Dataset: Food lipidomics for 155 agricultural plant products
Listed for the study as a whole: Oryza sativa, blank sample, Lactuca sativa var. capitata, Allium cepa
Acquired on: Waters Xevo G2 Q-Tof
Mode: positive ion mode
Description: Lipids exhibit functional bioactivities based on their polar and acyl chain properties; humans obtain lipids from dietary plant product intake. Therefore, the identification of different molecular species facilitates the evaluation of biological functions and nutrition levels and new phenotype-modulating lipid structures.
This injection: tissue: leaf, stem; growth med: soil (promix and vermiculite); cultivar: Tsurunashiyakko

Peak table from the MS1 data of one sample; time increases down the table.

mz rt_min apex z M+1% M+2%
1281.706 1.35 6.5e2 - - -
182.985 1.35 4.6e2 - - -
1282.377 1.35 3.7e2 - - -
209.080 1.35 3.3e2 - - -
197.000 1.35 6.1e2 - - -
618.434 1.35 3.9e2 - - -
962.517 1.36 4.5e2 - - -
316.319 1.36 8.3e2 - - -
1282.358 1.36 6.3e2 - - -
961.529 1.37 1.3e3 - - -
281.167 1.37 3.3e2 - - -
1281.356 1.37 4.3e2 - - -
201.183 1.37 3.4e2 - - -
961.777 1.38 1.3e3 - - -
147.934 1.38 6.3e2 - - -
197.000 1.38 5.7e2 - - -
1282.041 1.38 4.8e2 - - -
118.089 1.38 4.7e2 - - -
1281.368 1.39 3.8e2 - - -
1282.702 1.39 3.7e2 - - -
170.127 1.39 6.3e2 - - -
961.298 1.39 5.5e2 - - -
181.118 1.39 3.0e2 - - -
258.211 1.40 9.0e2 - - -
207.156 1.40 3.3e2 - - -
281.227 1.40 4.8e2 - - -
962.535 1.40 3.8e2 - - -
241.209 1.40 3.4e2 - - -
1282.373 1.41 6.2e2 - - -
520.323 1.41 3.7e2 - - -
477.264 1.41 2.9e2 - - -
1281.685 1.41 3.4e2 - - -
301.222 1.42 4.0e2 - - -
171.138 1.42 3.2e2 - - -
300.287 1.43 4.4e2 - - -
197.004 1.43 4.9e2 - - -
618.424 1.43 3.4e2 - - -
277.216 1.44 1.0e3 - - -
1282.714 1.44 3.9e2 - - -
181.124 1.44 3.1e2 - - -
